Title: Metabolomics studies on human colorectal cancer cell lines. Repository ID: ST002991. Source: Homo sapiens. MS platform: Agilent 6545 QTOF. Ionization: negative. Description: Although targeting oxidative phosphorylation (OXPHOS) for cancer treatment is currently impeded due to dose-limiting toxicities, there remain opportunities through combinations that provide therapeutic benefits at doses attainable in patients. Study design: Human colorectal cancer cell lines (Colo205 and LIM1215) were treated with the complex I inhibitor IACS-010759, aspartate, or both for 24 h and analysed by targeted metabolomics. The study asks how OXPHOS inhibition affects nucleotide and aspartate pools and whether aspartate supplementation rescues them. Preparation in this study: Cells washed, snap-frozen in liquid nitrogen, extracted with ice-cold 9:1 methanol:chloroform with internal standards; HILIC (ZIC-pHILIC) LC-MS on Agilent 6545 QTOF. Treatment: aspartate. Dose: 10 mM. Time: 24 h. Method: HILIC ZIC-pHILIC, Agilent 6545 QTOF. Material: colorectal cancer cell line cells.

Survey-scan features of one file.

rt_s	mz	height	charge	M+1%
1782	438.989	3.4e3	-	-
1782	433.067	3.3e3	-	-
1782	488.986	2.6e3	-	-
1783	380.998	4.2e3	-	-
1783	225.004	2.7e3	-	-
1783	545.969	2.5e3	-	-
1783	451.102	2.5e3	-	-
1784	293.177	4.9e3	-	-
1784	430.996	4.0e3	-	-
1784	608.104	2.9e3	-	-
1784	338.993	3.4e3	-	-
1784	388.990	3.1e3	-	-
1784	240.014	2.9e3	-	-
1785	604.114	7.6e3	-	-
1785	223.188	2.6e3	-	-
1786	436.110	7.7e3	-	-
1786	444.995	6.9e3	-	-
1786	634.101	3.4e3	-	-
1787	594.990	3.8e3	-	-
1788	280.903	2.5e3	-	-
1788	694.957	5.6e3	-	-
1791	247.459	7.0e3	-	-
1791	433.070	3.6e3	-	-
1791	604.010	3.3e3	-	-
1792	418.099	7.7e3	-	-
1792	93.034	2.7e3	-	-
1792	257.924	2.6e3	-	-
1793	191.019	3.1e3	-	-
1794	265.167	2.6e3	-	-
1795	444.994	6.8e3	-	-
1795	342.025	5.2e3	-	-
1795	250.978	4.0e3	-	-
1795	329.115	3.2e3	-	-
1796	451.103	2.8e3	-	-
1797	342.047	2.7e3	-	-
1797	527.068	3.1e3	-	-
1797	488.988	2.6e3	-	-
1798	268.993	5.5e3	-	-
1798	254.001	2.9e3	-	-
1800	494.993	9.6e3	-	-
1800	268.029	5.3e3	-	-
1800	788.180	4.1e3	-	-
1800	284.267	2.7e3	-	-
1801	594.963	7.9e3	-	-
1801	257.928	2.9e3	-	-
1801	166.070	2.5e3	-	-
1801	438.988	2.4e3	-	-
1801	376.031	2.6e3	-	-
1803	247.457	6.7e3	-	-
1803	605.108	5.3e3	-	-
1803	616.088	2.5e3	-	-
1803	434.122	5.3e3	-	-
1803	416.112	3.7e3	-	-
1803	342.047	2.9e3	-	-
1807	495.972	3.2e3	-	-
1807	194.922	4.4e3	-	-
1807	116.929	4.3e3	-	-
1808	267.179	3.9e3	-	-
1809	223.170	1.2e4	-	-
1809	238.978	1.0e4	-	-
1809	131.006	8.7e3	-	-
1809	223.188	6.2e3	-	-
1809	188.981	3.4e3	-	-
1809	272.980	2.9e3	-	-
1809	606.107	2.8e3	-	-
1809	188.052	1.1e4	-	-
1809	338.993	1.1e4	-	-
1809	288.994	1.1e4	-	-
1809	194.905	8.9e3	-	-
1809	588.956	8.8e3	-	-
1809	144.060	7.8e3	-	-
1809	430.973	7.6e3	-	-
1809	238.996	5.5e3	-	-
1809	93.034	5.3e3	-	-
1809	480.970	5.3e3	-	-
1809	322.976	4.7e3	-	-
1809	240.999	4.0e3	-	-
1809	228.991	3.3e3	-	-
1809	278.986	2.6e3	-	-
1809	222.983	2.6e3	-	-
1810	194.988	1.1e4	-	-
1810	388.990	1.1e4	-	-
1810	267.160	6.7e3	-	-
1810	195.005	6.0e3	-	-
1810	530.966	3.9e3	-	-
1810	372.974	3.8e3	-	-
1810	92.996	3.4e3	-	-
1810	171.013	2.7e3	-	-
1810	325.045	2.5e3	-	-
1811	438.988	1.0e4	-	-
1811	444.995	8.3e3	-	-
1811	245.004	7.5e3	-	-
1811	115.934	6.2e3	-	-
1811	172.990	4.9e3	-	-
1811	269.012	4.3e3	-	-
1811	191.017	3.4e3	-	-
1811	272.883	3.1e3	-	-
1811	376.034	2.8e3	-	-
1811	264.161	2.8e3	-	-
1811	422.971	2.6e3	-	-
1811	888.932	2.6e3	-	-
1811	283.264	1.1e4	-	-
1811	295.003	9.2e3	-	-
1811	339.924	7.8e3	-	-
1811	688.949	5.8e3	-	-
1811	688.977	3.6e3	-	-
1811	635.081	3.1e3	-	-
1811	480.994	2.7e3	-	-
1811	290.990	2.5e3	-	-
1811	199.006	2.5e3	-	-
1811	138.019	2.4e3	-	-
1812	233.020	6.7e3	-	-
1812	326.051	4.6e3	-	-
1812	430.995	4.2e3	-	-
1812	500.151	3.0e3	-	-
1812	544.871	2.9e3	-	-
1812	471.116	2.8e3	-	-
1812	669.110	2.6e3	-	-
1812	630.014	2.6e3	-	-
1813	172.958	1.1e4	-	-
1813	297.152	1.1e4	-	-
1813	190.031	1.0e4	-	-
1813	439.875	7.8e3	-	-
1813	96.979	6.9e3	-	-
1813	146.039	6.6e3	-	-
1813	265.150	5.5e3	-	-
1813	364.892	5.2e3	-	-
1813	232.925	4.6e3	-	-
1813	437.089	4.5e3	-	-
1813	396.887	4.3e3	-	-
1813	347.125	3.6e3	-	-
1813	543.849	3.6e3	-	-
1813	411.089	3.5e3	-	-
1813	233.039	3.4e3	-	-
1813	66.010	3.0e3	-	-
1813	162.956	3.0e3	-	-
1813	364.915	3.0e3	-	-
1813	517.854	2.9e3	-	-
1813	147.026	2.8e3	-	-
1813	648.819	2.7e3	-	-
1813	391.115	2.7e3	-	-
1813	332.924	2.7e3	-	-
1813	207.011	2.6e3	-	-
1813	257.942	2.5e3	-	-
1814	396.865	8.1e3	1	33
1814	95.980	8.0e3	-	-
1814	342.025	6.1e3	-	-
1814	297.172	5.7e3	1	31
1814	135.968	5.1e3	-	-
1814	380.998	4.9e3	-	-
1814	818.145	4.6e3	-	-
1814	604.012	4.5e3	1	34
1814	608.106	4.3e3	2	54
1814	342.046	4.2e3	-	-
1814	499.172	4.2e3	-	-
1814	276.045	3.8e3	-	-
1814	95.992	3.8e3	-	-
1814	635.074	3.7e3	-	-
1814	265.167	3.5e3	-	-
1814	617.164	3.3e3	-	-
1814	77.970	3.3e3	-	-
1814	518.874	3.0e3	-	-
1814	78.968	3.0e3	-	-
1814	665.833	2.6e3	-	-
1814	440.895	7.9e3	-	-
1814	485.132	7.6e3	1	32
1814	326.187	6.3e3	-	-
1814	154.947	5.8e3	-	-
1814	726.106	4.5e3	-	-
1814	132.938	4.5e3	-	-
1814	671.095	4.3e3	1	39
1814	291.160	4.2e3	-	-
1814	485.158	3.9e3	-	-
1814	335.036	3.8e3	-	-
1814	292.895	3.6e3	-	-
1814	485.879	3.4e3	-	-
1814	183.012	3.2e3	-	-
1814	414.878	3.2e3	-	-
1814	561.867	3.1e3	-	-
1814	335.056	2.9e3	-	-
1814	687.120	2.7e3	-	-
1815	268.009	9.3e3	-	-
1815	135.945	8.9e3	-	-
1815	258.940	7.8e3	-	-
1815	652.085	7.8e3	1	60
1815	132.923	7.7e3	-	-
1815	518.850	6.1e3	1	38
1815	335.902	6.0e3	-	-
1815	835.154	5.7e3	1	61
1815	717.103	5.2e3	2	73
1815	416.112	4.5e3	-	-
1815	257.925	4.4e3	-	-
1815	189.032	4.4e3	-	-
1815	648.025	4.2e3	-	-
1815	137.940	4.1e3	-	-
1815	517.067	3.6e3	-	-
1815	379.931	3.5e3	-	-
1815	294.134	3.3e3	-	-
1815	606.855	3.2e3	-	-
1815	414.875	2.9e3	-	-
